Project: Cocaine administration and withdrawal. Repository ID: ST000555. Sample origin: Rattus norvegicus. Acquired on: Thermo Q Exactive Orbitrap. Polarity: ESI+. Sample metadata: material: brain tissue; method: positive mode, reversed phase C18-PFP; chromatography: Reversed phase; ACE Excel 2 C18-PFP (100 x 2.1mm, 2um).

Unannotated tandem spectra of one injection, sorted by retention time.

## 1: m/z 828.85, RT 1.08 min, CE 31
486.74   100, 324.95   93, 810.78   71,
485.97   53, 648.38   46, 667.04   25,
767.44   19, 650.43   15, 649.19   15,
704.44   14, 664.90   12, 721.79   10,
505.00   10, 702.63   10, 585.80   9,
474.08   9, 305.19   6, 770.97   6,
289.04   4, 271.08   4, 342.20   3

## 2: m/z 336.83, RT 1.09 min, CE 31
169.15   100

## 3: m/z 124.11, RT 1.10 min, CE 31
124.05   100, 106.01   7, 107.18   5,
97.33   5, 95.14   4, 80.19   4

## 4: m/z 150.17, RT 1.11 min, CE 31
133.06   100, 104.17   32, 134.08   2

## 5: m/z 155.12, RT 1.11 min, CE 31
137.08   100, 138.08   98, 109.20   30,
108.13   29, 107.10   10, 136.21   7

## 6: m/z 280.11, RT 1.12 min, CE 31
262.18   100

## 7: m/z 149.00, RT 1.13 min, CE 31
133.05   100, 104.08   30, 131.04   7

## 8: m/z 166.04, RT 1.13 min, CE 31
148.97   100, 131.05   2

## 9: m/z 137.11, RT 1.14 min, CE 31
137.17   100, 119.14   57, 81.12   12,
73.18   10, 95.03   8, 100.15   8,
118.47   7, 64.94   6, 108.17   5,
109.21   5, 90.00   5, 91.13   4,
101.14   4, 120.16   3, 71.24   3,
93.10   3, 104.95   2, 94.00   2,
102.08   2, 110.05   1

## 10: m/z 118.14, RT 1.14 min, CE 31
72.12   100

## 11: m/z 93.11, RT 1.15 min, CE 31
75.13   100, 57.15   11

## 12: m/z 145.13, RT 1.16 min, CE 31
85.13   100, 127.07   48, 86.12   6,
103.07   5, 99.17   3

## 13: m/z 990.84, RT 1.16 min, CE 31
965.58   100, 927.34   77, 648.58   38,
456.02   38, 487.03   36, 872.54   32,
810.67   23

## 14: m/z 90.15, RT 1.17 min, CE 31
72.15   100, 61.85   65, 73.16   9,
61.13   4, 90.11   3

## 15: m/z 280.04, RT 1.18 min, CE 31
262.12   100, 221.25   3

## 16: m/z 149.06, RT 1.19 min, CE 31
130.06   100, 131.07   43, 102.14   40,
121.02   16, 103.11   9, 88.16   6,
73.13   4, 132.04   3, 120.25   3,
107.12   3, 117.13   2

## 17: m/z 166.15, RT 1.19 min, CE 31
148.92   100, 120.19   4, 124.15   3,
138.12   2, 131.16   2, 166.03   2

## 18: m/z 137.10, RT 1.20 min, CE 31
137.20   100, 81.20   85, 119.01   75,
95.10   62, 100.08   43, 101.13   25,
118.03   16, 109.08   11, 91.03   10,
93.19   10, 90.10   10, 108.10   8,
73.22   7, 110.12   6, 120.14   4,
71.40   2, 121.11   2, 95.89   2,
89.12   2

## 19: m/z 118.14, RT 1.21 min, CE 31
72.14   100

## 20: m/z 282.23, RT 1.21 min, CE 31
150.11   100, 263.12   4, 151.11   4

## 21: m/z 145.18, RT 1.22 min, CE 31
85.10   100, 127.08   48, 86.11   6,
103.14   5, 99.11   4

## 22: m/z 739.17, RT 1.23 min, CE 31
576.51   100, 628.86   66, 577.61   35,
610.26   34, 695.43   33, 327.37   32,
402.91   30, 580.26   30, 528.32   22,
701.88   20, 721.58   17, 627.08   16,
463.31   15, 491.01   14, 559.38   13,
325.30   12, 608.03   9, 638.52   9,
675.65   6

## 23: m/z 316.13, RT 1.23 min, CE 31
137.09   100, 154.04   92, 298.18   14,
119.15   3, 280.10   2

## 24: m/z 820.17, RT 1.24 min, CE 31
648.79   100, 594.00   77, 617.85   69,
770.13   57, 486.82   52, 575.44   41,
771.36   38, 649.45   37, 721.83   36,
666.10   33, 811.03   33, 627.05   28,
407.49   27, 489.85   25, 577.11   22,
542.25   21, 567.74   20, 414.38   20,
576.39   19, 730.73   18, 429.42   18,
728.59   17, 316.35   16, 730.04   16,
324.88   15, 658.97   15, 578.93   11,
461.43   9, 801.63   9, 729.40   8,
657.84   8, 504.12   7, 417.85   6,
569.56   5, 566.19   5, 450.80   5

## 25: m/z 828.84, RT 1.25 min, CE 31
648.50   100, 486.69   97, 810.59   81,
324.96   30, 751.14   21, 568.16   19,
502.80   17, 797.02   16, 739.09   13,
809.93   11, 383.69   11, 666.28   10,
677.56   9, 340.83   9, 289.07   8,
820.16   8, 811.26   8, 671.10   7,
342.54   7, 738.27   7, 485.94   6,
729.75   5, 801.77   5, 505.38   5,
598.85   4, 620.17   3, 649.23   3,
769.55   2

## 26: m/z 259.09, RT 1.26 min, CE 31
127.08   100, 110.07   27, 130.11   24,
242.14   8, 241.05   5, 223.13   3,
169.10   3, 205.08   3

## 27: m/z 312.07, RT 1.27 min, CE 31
294.15   100, 276.22   5

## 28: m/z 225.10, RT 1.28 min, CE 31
208.03   100

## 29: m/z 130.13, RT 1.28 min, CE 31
84.07   100, 102.07   2

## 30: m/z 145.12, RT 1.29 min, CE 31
85.14   100, 127.07   48, 86.17   6,
103.08   4, 99.13   3

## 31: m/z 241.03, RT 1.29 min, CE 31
196.10   100, 128.11   28, 84.12   22,
144.12   17, 197.12   9, 224.04   7,
213.06   6, 223.11   6, 167.98   4,
241.15   4, 98.13   4, 222.03   3,
126.22   2, 129.19   2

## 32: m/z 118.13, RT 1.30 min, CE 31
72.14   100, 100.10   3

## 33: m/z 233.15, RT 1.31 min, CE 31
104.09   100, 216.14   85, 215.31   11,
86.17   10, 170.10   8, 187.20   5,
197.13   3, 217.26   2

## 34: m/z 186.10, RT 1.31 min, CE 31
169.09   100, 140.12   23, 168.22   8,
170.16   4, 139.32   2

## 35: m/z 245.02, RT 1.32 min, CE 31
113.12   100

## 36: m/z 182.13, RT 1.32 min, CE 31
165.04   100, 136.07   26, 166.13   4

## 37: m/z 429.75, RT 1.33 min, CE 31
186.09   100, 341.09   64, 162.05   29,
411.17   25, 413.30   22, 294.20   20,
185.08   17, 223.13   14, 342.22   13,
412.40   13, 353.18   13, 327.40   10,
245.21   10, 169.10   8, 358.31   8,
248.91   8, 370.31   8, 410.46   8,
346.30   8, 401.78   7, 244.16   7,
369.17   6, 373.00   6, 421.24   6,
231.18   6, 301.28   6, 297.31   6,
386.10   6, 317.23   5, 329.17   5,
152.14   5, 182.17   5, 318.64   5,
236.56   4, 287.42   4, 418.44   4

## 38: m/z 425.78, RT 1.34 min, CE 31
182.14   100, 408.14   49, 406.99   39,
297.06   36, 417.84   33, 277.08   29,
415.79   28, 296.14   24, 223.09   24,
293.04   21, 241.26   21, 294.13   20,
384.74   19, 355.13   19, 350.25   19,
245.06   17, 397.19   17, 364.80   16,
295.05   14, 380.23   13, 280.20   13,
164.98   13, 379.09   12, 417.04   12,
340.73   12, 325.29   12, 412.95   12,
259.76   12, 368.23   11, 353.84   11,
279.16   11, 323.21   11, 214.23   9,
409.09   9, 370.54   9, 244.25   9

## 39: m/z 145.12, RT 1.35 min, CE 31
85.12   100, 127.06   45, 86.17   6,
103.21   4, 99.17   2

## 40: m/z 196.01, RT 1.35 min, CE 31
178.01   100, 196.05   28, 179.08   6,
163.98   4
